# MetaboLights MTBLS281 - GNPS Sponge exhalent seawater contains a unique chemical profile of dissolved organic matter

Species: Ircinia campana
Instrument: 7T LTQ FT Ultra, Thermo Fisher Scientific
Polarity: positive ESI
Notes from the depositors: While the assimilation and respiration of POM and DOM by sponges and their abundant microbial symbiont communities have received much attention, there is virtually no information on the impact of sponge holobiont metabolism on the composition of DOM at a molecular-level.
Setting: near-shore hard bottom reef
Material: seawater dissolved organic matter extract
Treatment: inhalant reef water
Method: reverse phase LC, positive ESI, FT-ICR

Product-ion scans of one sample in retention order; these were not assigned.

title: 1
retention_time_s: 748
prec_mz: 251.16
236.114|0.02
233.987|0.05
233.065|1.00
223.159|0.08
219.137|0.06
215.062|0.14
210.057|0.02
209.121|0.06
207.003|0.08
206.132|0.02
205.046|0.20
195.004|0.07
193.064|0.05
191.914|0.02
191.083|0.08
189.205|0.13
187.140|0.05
179.045|0.03
177.163|0.07
175.056|0.08
173.169|0.06
165.129|0.03
163.022|0.04
157.027|0.05
149.105|0.04
132.937|0.02
109.019|0.02
END

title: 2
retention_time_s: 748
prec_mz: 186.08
169.136|0.09
167.971|1.00
157.865|0.05
144.933|0.02
144.069|0.18
142.119|0.03
139.994|0.14
137.985|0.05
127.973|0.03
127.087|0.07
126.039|0.28
123.988|0.02
116.026|0.02
108.928|0.03
60.009|0.05
END

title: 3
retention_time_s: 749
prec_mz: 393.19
375.987|0.16
375.008|1.00
360.910|0.03
357.112|0.14
350.232|0.03
349.171|0.07
348.255|0.06
347.087|0.16
343.240|0.06
333.067|0.05
331.274|0.04
330.131|0.02
329.039|0.05
321.355|0.03
319.182|0.03
317.203|0.02
312.222|0.02
311.149|0.03
END

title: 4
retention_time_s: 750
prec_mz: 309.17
292.000|0.14
291.128|1.00
290.114|0.03
281.138|0.06
277.065|0.02
273.063|0.10
265.296|0.05
264.016|0.06
263.058|0.15
262.228|0.02
248.990|0.07
247.195|0.02
245.148|0.06
237.222|0.03
187.067|0.03
END

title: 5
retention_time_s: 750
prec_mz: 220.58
206.151|0.05
204.006|0.09
203.080|0.74
202.037|1.00
199.947|0.03
193.160|0.13
192.092|0.12
191.056|0.06
189.012|0.03
179.166|0.11
178.108|0.09
177.071|0.10
175.996|0.06
175.059|0.24
174.056|0.12
167.122|0.03
165.110|0.02
164.107|0.05
163.031|0.07
162.104|0.05
160.970|0.04
160.122|0.02
157.076|0.04
152.040|0.02
150.008|0.04
146.090|0.04
131.121|0.03
124.999|0.03
END

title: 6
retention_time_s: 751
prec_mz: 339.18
324.052|0.02
322.082|0.19
320.979|1.00
320.168|0.04
311.058|0.09
307.057|0.06
304.032|0.03
303.117|0.20
297.208|0.03
295.079|0.10
294.070|0.08
292.982|0.18
284.981|0.05
283.193|0.02
279.127|0.08
275.056|0.05
268.250|0.03
263.079|0.02
257.144|0.03
249.145|0.02
247.151|0.04
242.979|0.02
229.082|0.03
END

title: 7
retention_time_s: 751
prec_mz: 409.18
399.763|0.03
392.026|0.14
391.046|1.00
390.185|0.08
381.284|0.06
373.193|0.24
372.335|0.05
366.192|0.04
365.111|0.08
364.095|0.10
363.057|0.14
355.188|0.03
354.398|0.03
350.119|0.03
349.282|0.06
347.179|0.04
345.084|0.09
337.320|0.02
335.173|0.06
323.252|0.02
309.071|0.04
281.292|0.03
247.126|0.05
246.114|0.06
END

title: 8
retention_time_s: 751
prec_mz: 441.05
424.059|0.10
423.079|1.00
422.112|0.43
413.077|0.03
409.119|0.02
406.401|0.06
405.019|0.15
404.185|0.09
397.203|0.04
396.249|0.09
395.063|0.16
394.243|0.10
388.173|0.02
387.229|0.03
381.203|0.04
380.233|0.03
379.219|0.05
378.212|0.04
377.242|0.09
376.263|0.04
367.087|0.04
366.407|0.02
359.129|0.04
351.123|0.03
335.158|0.03
325.152|0.03
323.276|0.03
270.289|0.03
END

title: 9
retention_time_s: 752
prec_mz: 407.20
398.086|0.02
390.115|0.13
389.051|1.00
388.231|0.10
379.184|0.04
377.050|0.02
375.011|0.03
372.111|0.03
371.055|0.23
364.283|0.03
363.047|0.14
362.250|0.05
360.910|0.16
353.028|0.03
347.212|0.06
345.265|0.09
343.028|0.04
327.089|0.02
324.742|0.03
307.231|0.03
280.107|0.05
261.190|0.03
246.192|0.08
END

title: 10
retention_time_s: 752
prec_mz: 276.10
259.065|0.17
257.989|1.00
248.036|0.25
246.151|0.03
243.922|0.07
241.160|0.02
240.147|0.06
234.960|0.03
234.142|0.06
233.105|0.05
232.117|0.08
230.914|0.06
230.145|0.29
229.175|0.03
220.137|0.10
218.022|0.03
215.997|0.08
215.232|0.03
205.136|0.03
201.993|0.03
198.164|0.03
191.917|0.05
189.873|0.02
185.970|0.03
149.044|0.02
122.014|0.02
END

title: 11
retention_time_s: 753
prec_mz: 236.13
219.141|0.08
218.026|1.00
208.168|0.12
201.137|0.03
194.150|0.05
193.136|0.03
192.084|0.16
191.023|0.03
189.952|0.44
180.094|0.05
175.969|0.08
172.960|0.02
172.144|0.02
163.915|0.03
162.117|0.19
139.894|0.02
134.110|0.04
120.999|0.03
97.029|0.06
93.967|0.03
END

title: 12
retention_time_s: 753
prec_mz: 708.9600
699.331|0.06
692.064|0.12
691.131|1.00
690.160|0.96
686.354|0.06
680.531|0.07
679.433|0.05
677.079|0.13
674.203|0.05
673.291|0.30
672.303|0.07
665.281|0.09
664.278|0.07
662.344|0.05
647.286|0.07
646.267|0.05
629.259|0.07
628.181|0.07
621.397|0.05
610.226|0.06
606.368|0.05
594.263|0.06
581.295|0.05
573.253|0.05
529.222|0.05
492.363|0.05
473.704|0.05
460.056|0.05
END

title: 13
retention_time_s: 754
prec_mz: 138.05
122.119|0.04
120.942|0.14
119.910|0.52
110.898|0.05
109.961|0.49
108.949|0.05
107.947|0.04
96.944|0.32
95.904|1.00
92.993|0.04
82.004|0.10
69.009|0.04
58.026|0.03
END

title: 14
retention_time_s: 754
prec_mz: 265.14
248.104|0.07
247.023|1.00
237.073|0.10
233.147|0.06
229.038|0.12
222.995|0.05
222.010|0.02
221.068|0.08
220.122|0.08
219.059|0.18
207.186|0.03
205.146|0.08
203.185|0.03
201.031|0.05
190.969|0.05
173.205|0.02
137.939|0.02
END

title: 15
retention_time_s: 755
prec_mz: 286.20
271.136|0.04
269.094|0.29
268.059|0.78
259.261|0.02
258.189|0.07
257.137|0.02
256.242|0.02
254.042|0.06
251.006|0.04
250.227|0.08
243.974|0.03
242.188|0.05
241.003|1.00
240.059|0.09
227.141|0.03
226.028|0.09
214.023|0.03
212.828|0.03
199.155|0.03
END

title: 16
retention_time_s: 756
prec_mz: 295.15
278.032|0.13
277.026|1.00
276.215|0.08
267.195|0.08
265.108|0.03
263.019|0.04
259.087|0.11
251.117|0.05
250.263|0.05
249.079|0.16
248.263|0.03
235.133|0.09
231.073|0.05
223.110|0.03
221.017|0.03
169.035|0.02
167.160|0.02
END

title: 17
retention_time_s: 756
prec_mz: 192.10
174.898|0.12
174.074|1.00
164.077|0.73
163.202|0.04
150.897|0.08
150.066|0.55
148.925|0.02
148.095|0.11
146.095|0.19
136.068|0.08
132.909|0.02
132.018|0.04
122.008|0.09
118.933|0.17
99.970|0.03
80.910|0.03
END

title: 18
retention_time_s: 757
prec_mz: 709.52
700.293|0.03
699.790|0.10
692.130|0.35
691.545|0.21
691.034|1.00
681.133|0.05
678.316|0.03
677.022|0.06
674.044|0.18
673.163|0.20
671.453|0.03
666.012|0.05
665.297|0.24
661.234|0.04
659.118|0.06
656.293|0.07
653.368|0.04
646.907|0.05
628.279|0.05
621.714|0.07
603.358|0.03
583.023|0.04
563.167|0.09
558.324|0.03
540.277|0.07
514.977|0.04
509.716|0.04
397.066|0.08
END

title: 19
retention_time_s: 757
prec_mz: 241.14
224.035|0.02
223.014|1.00
212.975|0.12
208.946|0.03
205.047|0.16
199.012|0.03
197.066|0.04
195.098|0.07
183.064|0.03
182.140|0.02
181.072|0.11
177.042|0.05
165.085|0.03
137.115|0.05
END

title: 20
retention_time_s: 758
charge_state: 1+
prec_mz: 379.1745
361.985|0.12
361.050|1.00
360.161|0.04
352.060|0.02
351.128|0.06
349.143|0.03
347.144|0.05
343.054|0.18
335.102|0.05
334.050|0.06
333.082|0.16
321.199|0.02
319.008|0.05
317.093|0.04
315.043|0.07
297.236|0.02
289.160|0.02
261.221|0.02
END

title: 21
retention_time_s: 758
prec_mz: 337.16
328.193|0.02
320.042|0.08
319.057|1.00
309.099|0.04
304.948|0.04
301.012|0.16
293.083|0.07
291.931|0.03
290.973|0.15
283.004|0.03
277.002|0.05
275.034|0.09
273.173|0.05
257.264|0.03
255.145|0.02
235.280|0.02
END

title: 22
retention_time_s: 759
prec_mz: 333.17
316.106|0.07
315.071|1.00
314.351|0.07
305.125|0.07
301.151|0.03
297.131|0.15
289.215|0.05
288.164|0.12
287.049|0.14
285.069|0.02
279.067|0.03
276.841|0.02
275.249|0.03
273.106|0.08
269.120|0.05
255.118|0.02
245.153|0.05
205.213|0.02
192.183|0.02
189.198|0.03
166.186|0.09
163.050|0.02
152.024|0.02
137.990|0.02
END

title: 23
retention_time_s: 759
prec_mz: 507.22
498.426|0.02
497.902|0.04
490.176|0.19
489.076|1.00
488.186|0.11
480.267|0.02
479.509|0.05
475.220|0.05
472.035|0.04
471.120|0.22
470.174|0.02
465.848|0.03
463.983|0.03
463.153|0.11
461.132|0.11
460.456|0.04
453.067|0.08
447.195|0.05
445.087|0.04
443.228|0.10
435.267|0.02
427.325|0.08
424.940|0.03
415.237|0.03
393.069|0.02
379.002|0.03
366.443|0.03
323.093|0.03
END

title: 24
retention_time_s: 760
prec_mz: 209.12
192.019|0.04
191.021|1.00
180.995|0.09
172.956|0.08
167.032|0.10
166.099|0.03
164.935|0.06
162.959|0.21
152.980|0.09
150.991|0.02
148.979|0.16
145.106|0.03
138.933|0.05
137.048|0.03
134.900|0.03
124.933|0.03
121.072|0.04
107.103|0.02
END

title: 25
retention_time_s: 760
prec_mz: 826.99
809.362|1.00
808.805|0.32
808.261|0.60
795.856|0.07
795.311|0.20
791.334|0.14
790.555|0.17
783.270|0.16
782.317|0.13
781.169|0.10
772.754|0.06
758.733|0.06
755.827|0.07
736.392|0.06
723.480|0.06
706.417|0.06
698.311|0.06
688.337|0.06
687.462|0.08
681.981|0.06
674.440|0.07
631.220|0.06
624.922|0.06
573.509|0.08
544.161|0.08
476.284|0.05
472.047|0.07
461.463|0.09
END

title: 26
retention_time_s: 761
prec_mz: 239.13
221.948|0.03
220.996|1.00
211.052|0.08
203.207|0.15
197.011|0.05
195.228|0.03
193.100|0.09
181.092|0.03
179.057|0.11
177.185|0.08
175.081|0.06
165.149|0.06
163.166|0.03
161.014|0.06
155.127|0.02
153.013|0.03
133.050|0.03
END

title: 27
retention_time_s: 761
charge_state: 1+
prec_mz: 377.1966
360.076|0.16
359.107|1.00
358.148|0.19
345.173|0.04
341.114|0.19
335.236|0.04
333.058|0.05
332.155|0.08
331.081|0.15
330.218|0.03
323.206|0.03
317.163|0.03
315.123|0.06
314.226|0.02
313.060|0.04
297.099|0.04
289.199|0.02
245.024|0.02
207.032|0.02
END

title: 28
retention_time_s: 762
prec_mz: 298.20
284.064|0.04
283.155|0.02
281.145|0.47
280.068|1.00
279.102|0.02
273.320|0.02
271.296|0.04
270.146|0.09
263.037|0.05
262.162|0.08
256.125|0.07
254.818|0.04
254.171|0.14
253.041|0.17
252.098|0.06
242.078|0.03
239.076|0.05
238.165|0.05
236.050|0.02
235.277|0.03
233.992|0.02
225.284|0.02
211.947|0.03
186.952|0.02
184.170|0.03
180.972|0.03
175.144|0.02
171.154|0.02
END

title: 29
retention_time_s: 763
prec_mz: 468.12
458.919|0.07
450.947|0.25
450.081|0.89
449.128|0.50
440.278|0.04
436.175|0.04
433.117|0.15
432.287|0.22
431.153|0.18
423.134|0.12
422.133|0.08
421.310|0.04
415.016|0.03
413.324|0.03
407.959|0.05
407.166|0.03
406.198|0.03
405.037|0.09
404.100|0.04
403.111|0.03
388.185|0.03
387.036|0.04
386.279|0.04
340.151|1.00
322.254|0.27
298.217|0.03
280.137|0.14
248.191|0.03
END

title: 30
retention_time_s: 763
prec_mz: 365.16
356.381|0.02
348.050|0.09
347.098|1.00
337.004|0.04
333.282|0.03
329.034|0.16
322.045|0.04
321.277|0.03
319.969|0.05
319.106|0.23
305.184|0.07
303.116|0.02
301.056|0.07
285.262|0.04
267.036|0.02
265.081|0.02
218.813|0.04
END

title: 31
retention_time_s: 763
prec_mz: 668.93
659.867|0.08
652.577|0.06
652.027|0.05
651.068|1.00
650.203|0.85
649.671|0.13
647.248|0.05
636.126|0.06
633.214|0.30
632.185|0.19
625.274|0.18
624.098|0.31
623.107|0.09
622.315|0.18
606.393|0.07
605.255|0.07
594.315|0.05
587.306|0.05
579.251|0.05
575.472|0.05
569.170|0.04
565.041|0.05
560.219|0.05
522.339|0.07
478.890|0.04
389.955|0.05
389.262|0.05
219.118|0.05
END

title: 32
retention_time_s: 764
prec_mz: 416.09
398.974|0.08
398.018|1.00
397.095|0.10
381.030|0.03
380.007|0.03
372.206|0.03
371.054|0.02
370.097|0.05
356.230|0.03
353.212|0.03
337.915|0.15
270.172|0.02
END

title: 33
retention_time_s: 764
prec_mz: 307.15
290.166|0.06
289.105|1.00
288.138|0.12
279.054|0.05
275.070|0.03
271.056|0.15
265.105|0.03
264.194|0.04
263.077|0.05
262.033|0.04
261.036|0.14
259.105|0.02
253.190|0.03
249.065|0.04
247.087|0.07
246.040|0.02
245.159|0.03
243.082|0.04
234.986|0.03
233.041|0.04
229.061|0.04
227.262|0.02
225.137|0.03
219.060|0.02
213.137|0.02
198.986|0.03
END

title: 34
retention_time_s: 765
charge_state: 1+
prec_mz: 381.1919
364.230|0.10
363.015|1.00
353.180|0.04
345.095|0.19
337.052|0.08
336.086|0.08
335.134|0.18
327.051|0.04
321.128|0.06
319.076|0.06
318.195|0.03
317.169|0.05
301.084|0.04
291.003|0.04
253.113|0.02
217.133|0.02
175.083|0.02
144.004|0.02
END

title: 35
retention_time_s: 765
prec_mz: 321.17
304.087|0.06
303.062|1.00
293.203|0.05
289.004|0.05
285.096|0.14
277.122|0.07
276.247|0.04
275.074|0.14
260.995|0.05
259.167|0.05
257.094|0.04
249.133|0.03
247.202|0.03
243.140|0.03
231.207|0.03
217.160|0.02
END

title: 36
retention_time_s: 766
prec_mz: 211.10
196.146|0.06
194.103|0.08
193.060|0.91
183.046|0.15
181.014|0.04
179.081|0.06
175.203|0.04
169.029|0.21
167.076|0.04
166.080|0.04
165.124|0.09
155.017|0.04
153.007|0.05
152.018|0.05
151.116|0.11
148.995|1.00
137.161|0.03
125.008|0.03
123.026|0.03
END

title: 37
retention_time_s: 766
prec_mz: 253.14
236.065|0.11
235.074|1.00
233.928|0.03
224.982|0.06
221.024|0.04
217.100|0.10
210.993|0.07
209.138|0.05
207.914|0.04
207.013|0.18
197.071|0.09
195.094|0.03
194.121|0.03
193.136|0.08
191.068|0.03
188.943|0.06
181.095|0.02
175.183|0.04
161.124|0.03
152.960|0.03
149.100|0.05
139.135|0.04
137.063|0.02
END

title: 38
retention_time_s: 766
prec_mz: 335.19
318.082|0.07
317.107|1.00
307.026|0.03
299.046|0.14
292.051|0.02
291.040|0.03
290.098|0.05
289.246|0.18
275.118|0.05
273.111|0.02
271.074|0.03
257.175|0.04
243.017|0.03
221.183|0.03
END

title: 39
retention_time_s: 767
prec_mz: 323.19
306.055|0.07
305.023|1.00
295.020|0.05
291.117|0.05
287.054|0.17
281.020|0.03
278.917|0.02
278.093|0.04
277.066|0.13
263.053|0.04
261.125|0.02
259.001|0.05
253.213|0.03
248.995|0.03
245.187|0.03
235.195|0.02
231.098|0.02
222.992|0.02
END

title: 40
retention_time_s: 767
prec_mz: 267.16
250.267|0.04
249.012|1.00
239.077|0.14
235.241|0.07
231.127|0.12
225.021|0.06
223.059|0.07
222.072|0.02
221.120|0.12
211.073|0.04
209.183|0.04
207.080|0.11
202.994|0.07
197.112|0.03
189.086|0.02
177.115|0.02
164.888|0.02
END

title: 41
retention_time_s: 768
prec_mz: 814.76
805.815|0.11
802.967|0.16
797.203|0.53
796.239|1.00
795.525|0.10
786.531|0.14
779.834|0.15
778.260|0.19
773.579|0.05
771.322|0.13
770.250|0.15
768.316|0.11
761.150|0.09
754.062|0.05
753.215|0.08
752.298|0.10
739.472|0.05
719.044|0.06
710.392|0.06
708.261|0.08
662.140|0.05
508.208|0.08
467.181|0.12
435.267|0.05
423.928|0.07
398.224|0.05
349.292|0.05
306.228|0.08
END

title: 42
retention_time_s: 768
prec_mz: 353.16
336.119|0.09
335.138|1.00
334.138|0.12
325.116|0.03
318.272|0.03
317.167|0.11
310.226|0.02
309.046|0.03
308.070|0.10
307.079|0.13
293.271|0.06
290.239|0.02
289.148|0.04
279.096|0.03
247.157|0.02
245.067|0.02
END

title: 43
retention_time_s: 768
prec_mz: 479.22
462.044|0.23
461.078|1.00
460.282|0.48
459.685|0.04
451.232|0.03
443.928|0.05
443.254|0.23
442.662|0.04
441.983|0.04
437.834|0.03
436.255|0.04
435.155|0.07
434.130|0.07
433.173|0.14
420.352|0.03
419.110|0.07
418.259|0.05
417.182|0.06
416.164|0.03
415.030|0.09
404.095|0.03
401.163|0.05
398.943|0.06
389.123|0.05
387.145|0.04
381.187|0.03
351.196|0.05
348.294|0.05
END

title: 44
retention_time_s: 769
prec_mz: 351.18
334.086|0.08
333.046|1.00
332.287|0.06
322.997|0.03
319.164|0.05
316.068|0.02
315.262|0.15
309.225|0.03
307.211|0.07
306.137|0.06
305.121|0.20
297.024|0.03
291.200|0.05
289.294|0.02
287.091|0.09
275.222|0.02
269.023|0.02
259.150|0.02
236.938|0.03
205.054|0.02
END

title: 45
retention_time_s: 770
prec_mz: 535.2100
526.761|0.07
525.686|0.11
518.154|0.15
517.088|1.00
516.165|0.11
512.606|0.03
507.235|0.04
505.140|0.03
500.105|0.06
499.114|0.21
492.147|0.03
491.172|0.09
490.167|0.07
489.203|0.07
481.221|0.05
473.289|0.04
463.148|0.05
459.283|0.04
453.086|0.04
449.106|0.03
442.233|0.03
411.438|0.03
409.215|0.03
403.184|0.03
333.023|0.03
330.105|0.04
309.101|0.03
301.216|0.03
END

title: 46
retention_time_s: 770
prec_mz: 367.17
350.027|0.13
348.967|1.00
348.187|0.17
339.080|0.04
335.123|0.04
331.917|0.03
331.104|0.15
324.096|0.03
323.051|0.06
322.181|0.06
321.147|0.18
319.073|0.04
317.033|0.03
313.086|0.04
307.068|0.04
305.078|0.07
303.075|0.05
285.189|0.05
273.121|0.02
266.976|0.02
265.144|0.03
263.192|0.03
257.094|0.03
END

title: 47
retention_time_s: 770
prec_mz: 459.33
450.181|0.03
441.950|0.39
441.041|1.00
432.116|0.02
431.041|0.03
426.940|0.03
424.101|0.05
423.174|0.14
418.034|0.04
416.362|0.06
415.135|0.12
414.194|0.06
413.101|0.11
405.109|0.06
399.121|0.03
398.026|0.04
397.152|0.06
396.295|0.03
395.038|0.03
386.877|0.03
377.095|0.02
371.317|0.03
367.200|0.03
364.329|0.03
359.135|0.03
333.339|0.03
332.271|0.04
325.234|0.03
END

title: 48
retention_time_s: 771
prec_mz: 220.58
206.056|0.12
204.173|0.07
203.038|1.00
201.994|0.75
193.024|0.16
191.998|0.16
188.880|0.04
188.002|0.03
185.050|0.08
179.042|0.21
177.968|0.14
177.080|0.09
176.024|0.15
175.066|0.27
174.061|0.12
165.047|0.22
163.188|0.05
162.139|0.07
161.046|0.18
160.100|0.06
159.180|0.06
156.914|0.04
150.113|0.05
149.161|0.05
146.890|0.04
136.957|0.12
108.978|0.04
83.032|0.04
END

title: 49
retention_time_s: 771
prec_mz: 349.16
332.124|0.09
331.061|1.00
330.199|0.13
321.207|0.03
316.961|0.04
313.164|0.22
306.241|0.03
305.177|0.04
304.164|0.04
303.094|0.19
302.095|0.02
301.233|0.03
295.049|0.04
289.078|0.07
287.027|0.05
285.108|0.07
275.179|0.04
270.862|0.02
267.169|0.02
257.295|0.03
233.142|0.03
221.119|0.03
207.123|0.03
187.215|0.03
159.021|0.02
END

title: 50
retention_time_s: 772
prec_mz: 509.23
500.745|0.05
499.981|0.06
492.097|0.25
491.135|1.00
490.320|0.12
481.072|0.03
480.359|0.04
478.262|0.02
474.016|0.03
473.291|0.30
466.230|0.03
465.312|0.04
464.476|0.02
463.308|0.05
455.198|0.07
451.346|0.03
447.360|0.05
444.975|0.08
437.187|0.03
428.962|0.04
419.163|0.03
390.912|0.02
389.060|0.05
381.317|0.03
355.228|0.02
353.972|0.02
261.068|0.02
255.231|0.02
END

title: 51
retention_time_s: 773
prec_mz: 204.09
189.024|0.04
187.111|0.06
185.969|1.00
176.005|0.17
167.979|0.35
162.971|0.02
162.069|0.08
159.944|0.05
158.941|0.04
157.966|0.07
144.078|0.03
138.041|0.07
125.904|0.49
END
